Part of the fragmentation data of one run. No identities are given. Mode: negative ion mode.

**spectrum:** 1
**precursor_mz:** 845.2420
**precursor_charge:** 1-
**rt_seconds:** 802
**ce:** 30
m/z & intensidade \\
115.1165 & 91 \\
228.1883 & 86 \\
348.3873 & 90 \\
578.4187 & 100 \\

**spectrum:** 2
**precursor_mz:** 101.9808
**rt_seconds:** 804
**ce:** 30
m/z & intensidade \\
50.6050 & 94 \\
69.7473 & 100 \\
69.8579 & 92 \\
79.5978 & 90 \\
80.9985 & 90 \\

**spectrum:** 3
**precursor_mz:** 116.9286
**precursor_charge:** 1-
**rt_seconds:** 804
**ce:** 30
m/z & intensidade \\
57.1516 & 57 \\
70.4647 & 100 \\
77.1662 & 49 \\
86.9920 & 53 \\
95.9086 & 48 \\
98.0785 & 52 \\

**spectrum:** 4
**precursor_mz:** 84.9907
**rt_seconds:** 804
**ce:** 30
m/z & intensidade \\
53.1788 & 83 \\
70.4593 & 90 \\
74.2414 & 100 \\

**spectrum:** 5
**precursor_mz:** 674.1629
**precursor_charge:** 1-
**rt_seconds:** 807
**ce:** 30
m/z & intensidade \\
84.0090 & 100 \\

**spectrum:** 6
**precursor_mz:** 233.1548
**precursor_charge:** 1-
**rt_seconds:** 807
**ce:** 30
m/z & intensidade \\
67.7785 & 1 \\
233.1546 & 100 \\

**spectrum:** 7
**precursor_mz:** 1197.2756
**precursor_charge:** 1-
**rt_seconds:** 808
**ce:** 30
m/z & intensidade \\
265.7889 & 66 \\
272.1605 & 55 \\
295.9821 & 78 \\
355.9264 & 67 \\
431.3944 & 67 \\
439.7331 & 60 \\
444.1906 & 65 \\
467.0146 & 66 \\
650.4602 & 61 \\
715.5581 & 71 \\
772.6641 & 100 \\
802.6573 & 75 \\
858.2942 & 78 \\
1195.3245 & 70 \\

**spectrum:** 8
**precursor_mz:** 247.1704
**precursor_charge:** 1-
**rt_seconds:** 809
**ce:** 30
m/z & intensidade \\
247.1703 & 100 \\

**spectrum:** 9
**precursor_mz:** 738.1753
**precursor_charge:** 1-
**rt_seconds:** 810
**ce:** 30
m/z & intensidade \\
68.9551 & 6 \\
84.0090 & 100 \\
279.2332 & 14 \\

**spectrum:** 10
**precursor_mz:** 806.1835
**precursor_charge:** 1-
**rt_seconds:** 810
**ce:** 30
m/z & intensidade \\
61.9883 & 100 \\

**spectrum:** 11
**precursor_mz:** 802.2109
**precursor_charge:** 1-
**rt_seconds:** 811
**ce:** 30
m/z & intensidade \\
84.0090 & 100 \\

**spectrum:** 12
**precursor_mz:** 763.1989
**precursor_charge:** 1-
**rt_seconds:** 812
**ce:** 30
m/z & intensidade \\
84.0088 & 100 \\
112.1003 & 29 \\
207.2110 & 33 \\
473.0368 & 33 \\
480.2778 & 40 \\
523.4283 & 37 \\

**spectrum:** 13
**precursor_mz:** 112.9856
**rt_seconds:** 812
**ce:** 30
m/z & intensidade \\
50.8229 & 90 \\
67.2064 & 100 \\
68.7002 & 95 \\
74.6129 & 84 \\
108.7406 & 95 \\

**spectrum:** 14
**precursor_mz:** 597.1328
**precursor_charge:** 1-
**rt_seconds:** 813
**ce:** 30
m/z & intensidade \\
53.9723 & 80 \\
56.9440 & 77 \\
71.9427 & 80 \\
76.1049 & 87 \\
81.0269 & 87 \\
109.1307 & 96 \\
129.9754 & 80 \\
183.1044 & 97 \\
238.9669 & 100 \\

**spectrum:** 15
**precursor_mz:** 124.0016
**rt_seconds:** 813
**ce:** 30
m/z & intensidade \\
53.8927 & 85 \\
56.9932 & 91 \\
57.0224 & 83 \\
58.0054 & 95 \\
58.0870 & 80 \\
61.9692 & 99 \\
62.9920 & 87 \\
70.0555 & 80 \\
72.0514 & 90 \\
88.0209 & 96 \\
91.9480 & 86 \\
108.0147 & 91 \\
108.0272 & 91 \\
112.8595 & 83 \\
112.9599 & 85 \\
117.0990 & 100 \\

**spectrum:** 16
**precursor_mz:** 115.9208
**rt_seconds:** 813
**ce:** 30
m/z & intensidade \\
60.7444 & 19 \\
66.1606 & 18 \\
66.2133 & 19 \\
90.6369 & 21 \\
97.4358 & 44 \\
97.4425 & 100 \\

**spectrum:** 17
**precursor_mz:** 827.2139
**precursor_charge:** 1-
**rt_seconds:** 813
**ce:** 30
m/z & intensidade \\
61.0035 & 26 \\
84.0091 & 100 \\
103.0395 & 49 \\
222.1117 & 35 \\
359.0968 & 34 \\
484.9204 & 42 \\
595.1121 & 46 \\
772.7031 & 43 \\

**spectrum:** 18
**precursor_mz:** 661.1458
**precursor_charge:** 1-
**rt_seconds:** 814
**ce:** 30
m/z & intensidade \\
152.9964 & 32 \\
218.8716 & 24 \\
316.1459 & 26 \\
426.8748 & 29 \\
571.3464 & 26 \\
661.1439 & 100 \\

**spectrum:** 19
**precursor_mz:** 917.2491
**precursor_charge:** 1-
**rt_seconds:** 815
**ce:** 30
m/z & intensidade \\
112.9061 & 57 \\
193.8250 & 71 \\
222.9044 & 70 \\
278.8885 & 58 \\
772.1207 & 100 \\
917.2398 & 77 \\

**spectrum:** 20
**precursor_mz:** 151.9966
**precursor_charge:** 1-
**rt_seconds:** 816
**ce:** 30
m/z & intensidade \\
51.8086 & 10 \\
67.8695 & 100 \\
81.7315 & 12 \\
84.9906 & 28 \\
97.4370 & 32 \\

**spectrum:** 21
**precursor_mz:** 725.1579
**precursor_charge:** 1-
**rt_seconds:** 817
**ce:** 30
m/z & intensidade \\
54.9997 & 12 \\
61.9883 & 15 \\
105.9740 & 13 \\
287.2333 & 16 \\
369.3194 & 14 \\
493.0822 & 22 \\
513.0900 & 16 \\
579.1200 & 16 \\
599.1310 & 19 \\
705.1549 & 17 \\
725.1589 & 100 \\

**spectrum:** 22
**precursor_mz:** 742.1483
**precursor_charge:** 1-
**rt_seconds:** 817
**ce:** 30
m/z & intensidade \\
61.9884 & 100 \\

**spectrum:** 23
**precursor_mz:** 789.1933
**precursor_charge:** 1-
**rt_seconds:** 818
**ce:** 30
m/z & intensidade \\
109.8601 & 17 \\
381.0008 & 23 \\
643.1334 & 24 \\
673.8276 & 17 \\
772.6804 & 19 \\
789.1976 & 100 \\

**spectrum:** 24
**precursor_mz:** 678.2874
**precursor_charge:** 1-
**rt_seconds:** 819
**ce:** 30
m/z & intensidade \\
61.9884 & 27 \\
78.9591 & 40 \\
96.9696 & 5 \\
140.0118 & 12 \\
152.9958 & 51 \\
171.0065 & 4 \\
192.9884 & 56 \\
223.0016 & 4 \\
236.9791 & 6 \\
241.0117 & 16 \\
244.9841 & 4 \\
255.2333 & 15 \\
262.9930 & 7 \\
315.0490 & 100 \\
355.0411 & 54 \\
571.2914 & 21 \\
593.2696 & 50 \\
594.2734 & 6 \\

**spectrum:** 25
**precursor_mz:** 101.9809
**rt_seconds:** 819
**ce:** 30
m/z & intensidade \\
53.6037 & 100 \\

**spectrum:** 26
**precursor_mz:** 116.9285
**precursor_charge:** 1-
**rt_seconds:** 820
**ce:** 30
m/z & intensidade \\
72.7757 & 83 \\
97.0103 & 88 \\
102.7909 & 100 \\

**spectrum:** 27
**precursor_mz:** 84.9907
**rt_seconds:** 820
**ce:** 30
m/z & intensidade \\
50.3794 & 100 \\
70.4609 & 98 \\
70.6349 & 100 \\
83.0989 & 87 \\

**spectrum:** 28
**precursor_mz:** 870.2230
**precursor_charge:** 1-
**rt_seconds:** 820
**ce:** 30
m/z & intensidade \\
61.9884 & 100 \\

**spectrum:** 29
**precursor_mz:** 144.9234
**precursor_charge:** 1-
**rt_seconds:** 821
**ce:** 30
m/z & intensidade \\
75.0329 & 6 \\
100.9335 & 13 \\
109.9612 & 5 \\
115.9206 & 100 \\
116.9207 & 8 \\
126.8981 & 6 \\

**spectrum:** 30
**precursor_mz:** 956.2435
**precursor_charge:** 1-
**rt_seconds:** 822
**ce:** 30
m/z & intensidade \\
82.0314 & 12 \\
84.0091 & 100 \\
139.8781 & 11 \\
211.9741 & 12 \\
238.0131 & 12 \\
595.0996 & 12 \\
632.0233 & 14 \\

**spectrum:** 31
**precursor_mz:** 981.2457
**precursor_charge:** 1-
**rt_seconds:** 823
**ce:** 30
m/z & intensidade \\
170.8593 & 40 \\
200.2579 & 40 \\
348.0292 & 36 \\
352.3828 & 39 \\
425.4567 & 39 \\
750.7330 & 43 \\
772.1219 & 53 \\
981.2449 & 100 \\

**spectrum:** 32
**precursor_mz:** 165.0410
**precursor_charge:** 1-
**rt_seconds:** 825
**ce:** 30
m/z & intensidade \\
121.0656 & 4 \\
149.0094 & 100 \\
150.0093 & 6 \\
165.0406 & 32 \\

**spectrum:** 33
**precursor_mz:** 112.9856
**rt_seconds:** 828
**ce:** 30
m/z & intensidade \\
53.3027 & 12 \\
67.9443 & 100 \\
90.6795 & 12 \\
97.4357 & 21 \\
97.4423 & 26 \\
102.0577 & 11 \\
104.8332 & 13 \\

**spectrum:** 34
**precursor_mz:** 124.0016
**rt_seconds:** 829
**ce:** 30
m/z & intensidade \\
62.1533 & 88 \\
65.0615 & 91 \\
77.5657 & 98 \\
83.1774 & 100 \\
105.8975 & 99 \\

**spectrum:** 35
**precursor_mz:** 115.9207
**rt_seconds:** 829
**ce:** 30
m/z & intensidade \\
52.4969 & 61 \\
61.0934 & 54 \\
68.5092 & 100 \\
68.5121 & 83 \\
68.5153 & 76 \\
81.3485 & 57 \\
97.4402 & 97 \\

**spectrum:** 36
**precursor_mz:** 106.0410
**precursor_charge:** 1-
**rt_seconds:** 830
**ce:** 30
m/z & intensidade \\
50.3779 & 21 \\
56.2258 & 20 \\
68.4806 & 100 \\
70.4435 & 22 \\
97.4407 & 45 \\

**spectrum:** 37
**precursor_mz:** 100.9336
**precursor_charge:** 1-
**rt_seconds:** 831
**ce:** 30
m/z & intensidade \\
51.7477 & 68 \\
55.2309 & 61 \\
61.7167 & 71 \\
66.2890 & 61 \\
69.5198 & 81 \\
69.5232 & 83 \\
76.2729 & 64 \\
88.5473 & 62 \\
97.4410 & 100 \\

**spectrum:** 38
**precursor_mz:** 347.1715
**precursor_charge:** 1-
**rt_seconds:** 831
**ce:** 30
m/z & intensidade \\
217.0719 & 13 \\
285.1344 & 7 \\
301.1660 & 100 \\
302.1681 & 8 \\

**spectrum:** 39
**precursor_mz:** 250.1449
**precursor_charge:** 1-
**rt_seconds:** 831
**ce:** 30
m/z & intensidade \\
250.0905 & 1 \\
250.1446 & 100 \\
250.1990 & 1 \\

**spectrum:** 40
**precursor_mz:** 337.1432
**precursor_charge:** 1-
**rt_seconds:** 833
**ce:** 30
m/z & intensidade \\
50.2385 & 70 \\
64.1442 & 78 \\
77.5259 & 80 \\
97.4426 & 100 \\
107.4136 & 91 \\
146.9388 & 80 \\
177.6681 & 75 \\
193.8658 & 85 \\
243.0795 & 95 \\

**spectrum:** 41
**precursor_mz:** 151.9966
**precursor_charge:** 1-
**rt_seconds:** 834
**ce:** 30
m/z & intensidade \\
70.4459 & 28 \\
70.5306 & 26 \\
84.9906 & 100 \\
100.0290 & 30 \\
144.4481 & 35 \\

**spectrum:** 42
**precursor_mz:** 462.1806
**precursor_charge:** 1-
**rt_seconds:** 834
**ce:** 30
m/z & intensidade \\
84.0090 & 100 \\
304.8266 & 7 \\
395.9002 & 6 \\
457.3818 & 6 \\

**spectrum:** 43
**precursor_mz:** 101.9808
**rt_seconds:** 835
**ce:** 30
m/z & intensidade \\
72.7348 & 100 \\
72.7396 & 89 \\
76.9605 & 71 \\

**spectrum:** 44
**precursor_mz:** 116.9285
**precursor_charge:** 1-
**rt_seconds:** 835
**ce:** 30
m/z & intensidade \\
56.6501 & 43 \\
63.6841 & 37 \\
69.0506 & 64 \\
97.4381 & 100 \\

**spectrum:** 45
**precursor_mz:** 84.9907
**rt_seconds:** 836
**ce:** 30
m/z & intensidade \\
62.8452 & 11 \\
67.8301 & 100 \\
83.1726 & 13 \\

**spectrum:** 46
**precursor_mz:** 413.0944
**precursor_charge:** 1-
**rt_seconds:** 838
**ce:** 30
m/z & intensidade \\
57.3363 & 33 \\
57.7947 & 35 \\
59.3597 & 29 \\
61.8382 & 30 \\
65.3934 & 31 \\
68.2135 & 100 \\
68.2175 & 80 \\
83.7123 & 30 \\
86.5563 & 33 \\
94.4925 & 28 \\
95.3471 & 28 \\
97.4396 & 97 \\
105.3242 & 31 \\
127.5676 & 30 \\
147.3385 & 28 \\
274.7890 & 34 \\
378.9173 & 33 \\

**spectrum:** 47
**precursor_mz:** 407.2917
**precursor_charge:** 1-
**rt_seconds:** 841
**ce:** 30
m/z & intensidade \\
84.0090 & 100 \\
275.9958 & 4 \\
310.2075 & 5 \\
337.7725 & 6 \\

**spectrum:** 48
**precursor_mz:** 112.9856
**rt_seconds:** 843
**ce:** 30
m/z & intensidade \\
55.2504 & 83 \\
63.8455 & 83 \\
85.5931 & 87 \\
91.0606 & 87 \\
92.4426 & 85 \\
107.4556 & 100 \\

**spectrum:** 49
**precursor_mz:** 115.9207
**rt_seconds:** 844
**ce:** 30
m/z & intensidade \\
60.2979 & 100 \\
77.2388 & 86 \\

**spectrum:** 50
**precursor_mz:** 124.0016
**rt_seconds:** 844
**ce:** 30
m/z & intensidade \\
50.2859 & 73 \\
50.6728 & 82 \\
68.0677 & 86 \\
96.8442 & 100 \\

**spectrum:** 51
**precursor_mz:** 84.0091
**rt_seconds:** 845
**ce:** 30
m/z & intensidade \\
56.7649 & 100 \\

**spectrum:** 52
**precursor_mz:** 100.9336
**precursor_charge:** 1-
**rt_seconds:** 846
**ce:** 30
m/z & intensidade \\
53.7258 & 29 \\
60.1772 & 28 \\
68.5947 & 100 \\
68.5987 & 63 \\
97.4402 & 84 \\
98.5037 & 36 \\

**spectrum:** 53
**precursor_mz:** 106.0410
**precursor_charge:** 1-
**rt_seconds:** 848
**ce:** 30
m/z & intensidade \\
53.6779 & 84 \\
53.7747 & 71 \\
59.1729 & 70 \\
70.6279 & 100 \\
75.1204 & 87 \\
76.3469 & 82 \\

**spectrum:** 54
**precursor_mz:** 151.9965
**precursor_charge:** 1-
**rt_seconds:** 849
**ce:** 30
m/z & intensidade \\
56.0721 & 23 \\
63.1050 & 21 \\
68.3405 & 100 \\
84.9905 & 44 \\
96.7341 & 28 \\
97.4386 & 57 \\
105.7212 & 22 \\
140.6390 & 26 \\
146.4384 & 23 \\

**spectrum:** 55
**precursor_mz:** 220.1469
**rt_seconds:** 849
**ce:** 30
m/z & intensidade \\
69.8911 & 1 \\
84.9904 & 2 \\
205.1231 & 4 \\
220.1468 & 100 \\

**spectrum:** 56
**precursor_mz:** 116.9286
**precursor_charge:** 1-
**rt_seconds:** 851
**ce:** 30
m/z & intensidade \\
55.8759 & 92 \\
56.4254 & 100 \\
73.5432 & 86 \\
94.7802 & 91 \\
97.4385 & 91 \\
108.9658 & 88 \\

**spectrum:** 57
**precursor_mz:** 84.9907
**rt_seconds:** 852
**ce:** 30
m/z & intensidade \\
63.5390 & 94 \\
70.4603 & 100 \\

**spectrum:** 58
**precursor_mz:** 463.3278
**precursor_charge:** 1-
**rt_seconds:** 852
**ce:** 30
m/z & intensidade \\
72.9930 & 15 \\
75.0087 & 5 \\
75.0448 & 4 \\
80.9147 & 4 \\
81.9025 & 4 \\
96.9603 & 10 \\
101.0241 & 14 \\
155.1442 & 5 \\
283.2647 & 6 \\
327.3012 & 4 \\
348.3644 & 4 \\
361.1488 & 4 \\
407.7575 & 4 \\
463.3313 & 100 \\

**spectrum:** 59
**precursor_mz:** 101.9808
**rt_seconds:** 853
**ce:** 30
m/z & intensidade \\
50.5965 & 21 \\
68.1272 & 42 \\
68.1312 & 100 \\
73.9735 & 24 \\
77.2889 & 19 \\
86.2807 & 25 \\
97.4409 & 73 \\

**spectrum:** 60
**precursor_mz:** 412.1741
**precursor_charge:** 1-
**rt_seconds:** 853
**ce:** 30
m/z & intensidade \\
69.0535 & 16 \\
76.9720 & 5 \\
85.1143 & 5 \\
103.8845 & 5 \\
121.0292 & 30 \\
269.2128 & 5 \\
302.9825 & 5 \\
305.1761 & 25 \\
345.1683 & 72 \\
363.1765 & 6 \\
389.1579 & 100 \\
389.2074 & 8 \\
390.1642 & 7 \\

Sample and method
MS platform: Thermo Scientific Q Exactive Plus
